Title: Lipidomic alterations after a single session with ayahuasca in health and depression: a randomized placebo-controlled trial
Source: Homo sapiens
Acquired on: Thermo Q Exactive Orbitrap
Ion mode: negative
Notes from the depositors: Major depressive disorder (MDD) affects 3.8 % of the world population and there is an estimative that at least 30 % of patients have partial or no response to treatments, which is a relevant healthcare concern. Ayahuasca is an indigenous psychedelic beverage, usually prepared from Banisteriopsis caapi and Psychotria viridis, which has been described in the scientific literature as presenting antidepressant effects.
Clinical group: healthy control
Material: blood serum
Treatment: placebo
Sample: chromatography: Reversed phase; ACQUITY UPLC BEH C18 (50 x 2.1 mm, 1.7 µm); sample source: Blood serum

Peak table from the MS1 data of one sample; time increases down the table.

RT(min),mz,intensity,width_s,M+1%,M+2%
6.82,329.1605,1.1e5,64,-,-
6.82,169.1234,8.0e4,34,-,-
6.83,125.9001,1.2e5,7,-,-
6.83,136.8630,7.9e4,39,-,-
6.84,223.7982,7.6e4,7,-,-
6.85,229.1442,1.0e5,52,-,-
6.85,513.3022,8.2e4,7,-,-
6.86,130.9921,1.8e5,117,-,-
6.86,134.8650,1.5e5,31,-,-
6.86,356.9770,9.6e4,77,-,-
6.86,255.9604,8.3e4,18,-,-
6.86,227.0923,8.1e4,7,-,-
6.88,167.0712,8.8e4,7,-,-
6.88,408.8696,8.3e4,24,-,-
6.89,165.0408,8.9e4,74,-,-
6.90,415.2333,8.6e4,24,-,-
6.91,225.1134,7.9e4,12,-,-
6.92,176.9809,9.1e4,44,-,-
6.92,406.9362,7.6e4,13,-,-
6.94,194.9280,1.0e5,43,-,-
6.94,539.3457,7.9e4,26,-,-
6.95,118.9182,9.5e4,55,-,-
6.95,161.0455,8.1e4,51,-,-
6.95,285.2072,7.6e4,23,-,-
6.96,391.3054,8.6e4,7,-,-
6.96,347.8781,8.3e4,19,-,-
6.96,116.0798,8.2e4,24,-,-
6.96,257.2395,7.9e4,15,-,-
6.97,424.8564,7.7e4,6,-,-
6.99,431.2282,9.9e4,34,-,-
7.00,147.9629,1.9e5,117,-,-
7.00,591.2796,9.3e4,30,-,-
7.00,223.7983,9.2e4,10,-,-
7.00,457.9981,8.7e4,10,-,-
7.00,229.1442,7.8e4,15,-,-
7.00,225.1493,7.6e4,8,-,-
7.01,141.0116,2.4e5,21,-,-
7.01,569.2224,1.1e5,7,-,-
7.01,249.1495,7.5e4,21,-,-
7.04,480.3096,1.7e5,7,-,-
7.04,129.0193,9.8e4,98,-,-
7.05,636.3492,4.5e5,11,41,-
7.05,530.3014,1.7e5,10,-,-
7.06,712.3358,1.5e5,9,-,-
7.06,149.0607,8.2e4,34,-,-
7.08,125.9000,1.1e5,60,-,-
7.08,568.2259,9.6e4,35,-,-
7.08,301.0777,7.5e4,32,-,-
7.10,393.2777,3.3e5,6,25,36
7.10,146.9719,1.4e5,6,-,-
7.11,403.3065,1.4e5,7,-,-
7.11,327.1805,9.6e4,15,-,-
7.11,541.3333,8.2e4,5,-,-
7.11,372.8654,7.9e4,42,-,-
7.12,173.0454,8.9e4,73,-,-
7.12,257.1030,7.9e4,32,-,-
7.13,549.2587,7.7e4,8,-,-
7.15,141.0112,2.8e5,12,-,-
7.15,157.9940,7.9e4,4,-,-
7.15,227.1289,7.9e4,3,-,-
7.16,146.9710,1.4e5,17,-,-
7.16,396.1460,8.8e4,9,-,-
7.16,406.9361,8.2e4,17,-,-
7.17,389.1819,7.6e4,11,-,-
7.17,290.9059,7.5e4,10,-,-
7.18,364.9281,1.1e5,39,-,-
7.18,141.0626,1.1e5,20,-,-
7.18,387.2026,9.0e4,20,-,-
7.18,163.0400,8.1e4,78,-,-
7.18,345.1554,7.8e4,19,-,-
7.19,146.9597,1.3e5,17,-,-
7.19,572.8042,8.3e4,10,-,-
7.19,147.0133,7.9e4,61,-,-
7.21,424.8562,8.1e4,18,-,-
7.21,391.3160,8.0e4,25,-,-
7.21,216.9854,7.6e4,7,-,-
7.23,171.0663,8.5e4,13,-,-
7.23,375.2023,8.0e4,29,-,-
7.23,221.0666,7.9e4,28,-,-
7.24,476.9846,9.1e4,32,-,-
7.27,361.0120,7.6e4,4,-,-
7.28,141.0115,2.5e5,21,-,-
7.28,300.2626,8.4e4,30,-,-
7.28,161.0454,7.7e4,7,-,-
7.29,233.9785,1.0e5,37,-,-
7.29,285.2070,9.4e4,10,-,-
7.29,225.1133,8.8e4,33,-,-
7.30,581.3652,3.4e5,10,31,-
7.30,249.1497,8.3e4,11,-,-
7.30,146.9186,7.7e4,19,-,-
7.32,146.9720,1.6e5,15,-,-
7.32,211.9312,8.0e4,6,-,-
7.33,217.0865,1.2e5,17,-,-
7.33,204.0263,9.1e4,22,-,-
7.33,230.0280,8.7e4,27,-,-
7.33,188.9718,8.2e4,51,-,-
7.33,286.9508,7.9e4,18,-,-
7.34,217.0169,8.9e4,5,-,-
7.35,407.2651,8.9e4,23,-,-
7.38,258.9164,7.5e4,5,-,-
7.39,331.1764,7.7e4,13,-,-
7.40,470.2604,8.9e4,7,-,-
7.40,274.9621,7.7e4,15,-,-
7.43,140.9722,1.3e5,43,-,-
7.43,168.0301,1.1e5,20,-,-
7.43,846.6130,8.6e4,8,-,-
7.44,224.0232,8.6e4,23,-,-
7.44,361.0122,8.2e4,6,-,-
7.45,117.0558,7.8e4,10,-,-
7.46,490.2500,2.9e5,13,-,-
7.46,259.1188,1.0e5,11,-,-
7.46,300.9119,8.7e4,6,-,-
7.46,213.0769,7.9e4,4,-,-
7.46,183.0329,7.6e4,6,-,-
7.48,420.2968,5.1e5,7,35,-
7.48,513.3026,1.9e5,7,-,-
7.48,417.0952,1.9e5,6,-,-
7.48,445.2577,1.7e5,7,-,-
7.48,213.0156,1.2e5,8,-,-
7.48,100.9336,9.0e4,13,-,-
7.48,188.9719,7.8e4,6,-,-
7.49,380.0325,4.3e5,7,18,-
7.49,137.0275,3.2e5,50,-,-
7.49,591.2800,3.1e5,6,35,42
7.49,132.8678,2.6e5,23,-,-
7.49,252.9786,2.4e5,24,-,-
7.49,465.3419,2.3e5,6,-,-
7.49,126.9050,1.9e5,6,-,-
7.49,531.2841,1.3e5,5,-,-
7.49,400.3065,1.1e5,6,-,-
7.49,301.1654,1.1e5,17,-,-
7.49,104.3320,1.0e5,7,-,-
7.49,178.9631,9.6e4,119,-,-
7.49,276.9313,9.3e4,63,-,-
7.49,298.1562,9.0e4,9,-,-
7.49,255.1238,9.0e4,40,-,-
7.49,159.9756,8.8e4,7,-,-
7.49,245.1031,8.5e4,19,-,-
7.49,231.0872,8.3e4,30,-,-
7.49,542.3008,8.1e4,5,-,-
7.49,479.3232,8.1e4,15,-,-
7.49,425.0536,7.6e4,8,-,-
7.50,280.9741,3.4e5,27,-,-
7.50,141.0115,2.7e5,20,-,-
7.50,619.3000,2.0e5,5,-,-
7.50,282.9714,1.5e5,9,-,-
7.50,408.8697,1.0e5,41,-,-
7.50,313.2384,9.0e4,11,-,-
7.50,472.2833,8.8e4,5,-,-
7.50,142.0121,8.0e4,16,-,-
7.51,131.0713,1.1e5,102,-,-
7.51,390.2947,8.3e4,47,-,-
7.51,257.1030,7.8e4,8,-,-
7.51,209.0043,7.7e4,24,-,-
7.53,155.1076,1.2e5,13,-,-
7.53,175.0975,9.6e4,78,-,-
7.53,300.0807,9.1e4,21,-,-
7.53,125.0431,8.8e4,28,-,-
7.54,246.9941,9.9e4,26,-,-
7.54,396.9826,9.4e4,11,-,-
7.54,301.1292,8.5e4,4,-,-
7.54,333.1556,7.9e4,7,-,-
7.55,372.8655,1.0e5,10,-,-
7.55,127.0764,8.6e4,8,-,-
7.55,171.0199,8.1e4,21,-,-
7.56,217.0170,1.2e5,27,-,-
7.56,146.9597,1.2e5,5,-,-
7.56,187.1339,9.5e4,54,-,-
7.58,146.9706,1.0e5,22,-,-
7.58,168.0301,9.3e4,27,-,-
7.58,283.1915,9.0e4,26,-,-
7.61,371.8682,1.2e5,60,-,-
7.63,430.8351,1.1e5,19,-,-
7.64,190.8945,1.6e5,27,-,-
7.65,467.2861,1.6e5,27,-,-
7.65,146.9714,1.4e5,30,-,-
7.65,406.9362,9.0e4,15,-,-
7.65,424.8563,7.7e4,16,-,-
7.66,197.9631,1.5e5,17,-,-
7.67,328.9589,2.9e5,155,-,-
7.67,141.0111,2.7e5,18,-,-
7.69,145.0869,1.0e5,14,-,-
7.69,213.0153,7.7e4,12,-,-
7.69,157.9941,7.5e4,15,-,-
7.70,230.0279,8.5e4,9,-,-
7.71,286.9508,8.1e4,18,-,-
7.72,122.0328,9.6e4,26,-,-
7.74,129.0193,1.2e5,27,-,-
7.75,173.0454,8.9e4,33,-,-
7.75,364.9280,8.0e4,18,-,-
7.76,149.0607,7.7e4,35,-,-
7.77,433.9554,1.3e5,27,-,-
7.77,241.1807,1.1e5,69,-,-
7.77,407.2817,8.2e4,16,-,-
7.79,805.4394,1.1e5,7,-,-
7.79,396.1460,1.1e5,14,-,-
7.79,165.0408,9.5e4,29,-,-
7.79,216.9161,8.3e4,10,-,-
7.80,375.1662,1.0e5,38,-,-
7.80,494.8274,8.8e4,6,-,-
7.81,137.0275,3.6e5,17,-,-
7.81,229.1079,7.9e4,27,-,-
7.82,641.3879,1.6e5,7,62,-
7.82,255.9605,7.8e4,20,-,-
7.82,213.1134,7.6e4,11,-,-
7.83,270.8985,1.3e5,91,-,-
7.83,461.2399,8.3e4,16,-,-
7.83,435.8607,7.7e4,23,-,-
7.83,225.1132,7.5e4,7,-,-
7.85,141.0112,2.5e5,13,-,-
7.85,572.8046,9.5e4,33,-,-
7.86,140.9732,1.2e5,4,-,-
7.86,490.8727,8.4e4,13,-,-
7.86,125.0431,8.3e4,4,-,-
7.86,229.0444,8.3e4,33,-,-
7.86,234.9287,8.2e4,24,-,-
7.86,209.0041,7.7e4,3,-,-
7.87,580.3621,1.7e5,17,-,-
7.87,625.2370,1.2e5,16,-,-
7.87,512.8379,1.1e5,7,-,-
7.87,332.8839,8.6e4,11,-,-
7.87,372.8654,8.3e4,10,-,-
7.88,465.5770,1.3e5,8,-,-
7.88,182.9886,9.3e4,13,-,-
7.90,301.0105,9.4e4,35,-,-
7.90,155.0050,8.2e4,8,-,-
7.90,503.2860,8.1e4,10,-,-
7.90,565.2675,7.9e4,8,-,-
7.91,229.1442,1.0e5,23,-,-
7.91,410.1625,9.5e4,24,-,-
7.92,275.0262,1.2e5,56,-,-
7.93,624.2358,2.3e5,30,-,-
7.93,454.2918,1.4e5,6,-,-
7.93,465.2536,1.0e5,4,-,-
7.93,485.2133,9.1e4,4,-,-
7.93,463.2923,8.2e4,7,-,-
7.95,356.9767,1.0e5,24,-,-
7.95,419.2291,8.2e4,4,-,-
7.96,568.2255,1.5e5,21,-,-
7.96,403.1965,1.1e5,22,-,-
7.96,343.1758,1.0e5,22,-,-
7.96,375.2026,9.5e4,15,-,-
7.96,298.2468,9.0e4,9,-,-
7.96,283.1917,8.9e4,10,-,-
7.97,271.1188,1.7e5,16,-,-
7.97,245.9969,1.6e5,38,-,-
7.97,248.0799,1.2e5,37,-,-
7.97,538.9990,1.1e5,5,-,-
7.97,225.1131,9.6e4,9,-,-
7.97,172.9617,9.1e4,9,-,-
7.97,125.0431,8.2e4,4,-,-
7.98,257.1396,1.1e5,40,-,-
7.98,159.1025,1.1e5,58,-,-
7.98,415.2335,9.8e4,18,-,-
7.98,116.9209,9.6e4,9,-,-
7.99,387.2029,1.3e5,18,-,-
7.99,393.1708,1.2e5,7,-,-
7.99,352.9488,9.9e4,33,-,-
7.99,365.0315,9.7e4,7,-,-
7.99,371.1702,8.8e4,10,-,-
7.99,178.1236,8.6e4,6,-,-
7.99,127.9965,8.4e4,7,-,-
7.99,287.1139,8.0e4,6,-,-
7.99,363.2018,7.6e4,8,-,-
8.01,359.2077,8.7e4,7,-,-
8.02,300.0807,1.6e5,27,-,-
8.02,298.1564,1.2e5,29,-,-
8.02,249.1496,1.1e5,41,-,-
8.02,599.2151,1.1e5,18,-,-
8.02,173.0818,1.0e5,66,-,-
8.02,475.2536,9.4e4,6,-,-
8.03,299.1497,1.4e5,44,-,-
8.03,357.1918,1.3e5,21,-,-
8.03,140.9128,1.1e5,10,-,-
8.03,393.2672,1.0e5,4,-,-
8.03,327.2539,9.6e4,52,-,-
8.03,231.0872,8.4e4,7,-,-
8.04,259.1552,1.1e5,28,-,-
8.06,200.1737,1.7e5,38,-,-
8.06,588.3068,1.4e5,7,-,-
8.06,641.2602,1.3e5,6,-,-
8.06,348.8758,1.1e5,8,-,-
8.06,221.9994,8.8e4,6,-,-
8.07,137.0274,4.0e5,18,-,-
8.07,217.0134,2.0e5,3,-,-
8.07,100.9335,1.5e5,11,-,-
8.07,621.2076,1.3e5,18,-,-
8.07,162.0196,1.3e5,5,-,-
8.07,598.2192,1.1e5,15,-,-
8.07,415.1976,8.1e4,4,-,-
8.08,375.2026,1.4e5,7,-,-
8.08,625.2363,1.3e5,7,-,-
8.08,141.0920,1.3e5,152,-,-
8.09,548.2577,3.1e5,42,35,-
8.09,567.2242,2.9e5,35,-,-
8.09,517.3016,1.0e5,4,-,-
8.09,213.1134,9.8e4,6,-,-
8.09,142.0119,8.8e4,6,-,-
8.11,280.2361,1.4e5,14,-,-
8.11,224.0232,1.1e5,24,-,-
8.11,307.9929,1.1e5,9,-,-
8.11,301.0776,1.0e5,31,-,-
8.11,442.9792,1.0e5,11,-,-
8.11,418.9136,9.5e4,12,-,-
8.11,125.0431,9.4e4,5,-,-
8.12,351.2205,2.0e5,26,-,-
8.12,401.2183,1.6e5,20,-,-
8.12,203.0295,1.3e5,47,-,-
8.12,182.9886,1.3e5,7,-,-
8.12,270.8986,1.2e5,10,-,-
8.12,313.2383,1.2e5,5,-,-
8.12,473.2783,1.0e5,5,-,-
8.12,149.0606,1.0e5,7,-,-
8.12,365.0317,1.0e5,7,-,-
8.13,681.5779,1.7e5,19,-,-
8.13,118.9695,1.5e5,19,-,-
8.13,409.3310,1.4e5,6,-,-
8.13,425.0539,1.1e5,4,-,-
8.14,846.6142,2.8e5,31,-,-
8.14,178.0954,1.3e5,35,-,-
8.14,241.1445,1.2e5,27,-,-
8.14,390.9143,1.2e5,16,-,-
8.14,479.2868,1.2e5,15,-,-
8.14,377.0035,1.2e5,7,-,-
8.15,414.8867,2.9e5,7,-,-
8.15,687.5720,2.5e5,13,-,-
8.15,217.0133,2.2e5,8,-,-
8.15,267.2329,1.7e5,20,-,-
8.15,437.0254,1.3e5,6,-,-
8.15,329.1606,1.3e5,30,-,-
8.15,331.1767,1.2e5,4,-,-
8.15,381.0332,9.7e4,11,-,-
8.17,243.1599,1.6e5,11,-,-
8.17,592.3204,1.4e5,7,-,-
8.17,337.3114,1.4e5,3,-,-
8.17,259.1188,1.3e5,17,-,-
8.17,276.9430,1.2e5,21,-,-
8.17,173.1182,1.2e5,12,-,-
8.17,445.2422,1.0e5,7,-,-
8.17,229.0449,8.4e4,5,-,-
8.18,407.2649,2.5e5,15,-,-
8.18,465.5830,2.5e5,7,-,-
8.18,621.2079,1.8e5,4,-,-
8.18,317.1603,1.5e5,28,-,-
8.18,201.0768,1.3e5,28,-,-
8.18,188.0352,1.2e5,16,-,-
8.18,126.9871,1.1e5,8,-,-
8.18,452.0731,1.1e5,22,-,-
8.18,141.0532,9.3e4,10,-,-
8.18,141.0626,9.1e4,6,-,-
8.19,569.2225,1.6e5,32,-,-
8.19,227.1290,1.4e5,26,-,-
8.19,532.2861,1.4e5,9,-,-
8.19,159.9756,1.3e5,7,-,-
8.19,474.8532,1.2e5,36,-,-
8.19,283.1916,1.1e5,9,-,-
8.19,397.3315,1.1e5,16,-,-
8.19,459.3284,1.1e5,6,-,-
8.19,390.2957,9.7e4,6,-,-
8.19,229.1443,8.2e4,4,-,-
8.20,242.2206,3.4e5,27,-,-
8.20,522.2383,3.1e5,63,-,-
8.20,312.2988,1.6e5,21,-,-
8.20,162.0196,1.4e5,9,-,-
8.20,330.9559,1.2e5,6,-,-
8.20,407.1866,1.2e5,11,-,-
8.20,357.1917,1.1e5,4,-,-
8.20,466.0404,1.1e5,15,-,-
8.20,229.1078,1.0e5,10,-,-
8.22,561.4510,1.5e5,7,-,-
8.22,301.1654,1.4e5,3,-,-
8.22,449.0988,1.4e5,28,-,-
8.22,257.1031,1.0e5,6,-,-
8.22,453.3939,9.8e4,9,-,-
8.22,442.9795,9.2e4,4,-,-
8.23,857.5181,1.7e5,4,-,-
8.23,660.5531,1.7e5,30,-,-
8.23,415.1976,1.2e5,9,-,-
8.24,379.2521,2.9e5,21,-,-
8.24,273.1341,2.2e5,4,-,-
8.24,202.0295,1.9e5,9,-,-
8.24,336.9097,1.6e5,34,-,-
8.24,448.2910,1.6e5,8,-,-
8.24,168.0301,1.4e5,8,-,-
8.24,408.2862,1.4e5,10,-,-
8.24,551.3428,1.3e5,4,-,-
8.24,173.0818,1.1e5,12,-,-
8.24,471.2620,1.1e5,28,-,-
8.24,403.3242,1.0e5,4,-,-
8.24,163.0400,8.9e4,6,-,-
8.24,535.4715,8.5e4,4,-,-
8.25,476.9855,1.2e5,7,-,-
8.26,141.0111,3.1e5,26,-,-
8.26,338.2395,9.2e4,4,-,-
8.28,465.0394,3.6e5,14,-,-
8.28,466.3373,2.5e5,15,-,-
8.28,199.0975,2.1e5,37,-,-
8.28,155.1076,1.3e5,26,-,-
8.28,127.0400,1.3e5,3,-,-
8.28,116.0798,1.2e5,14,-,-
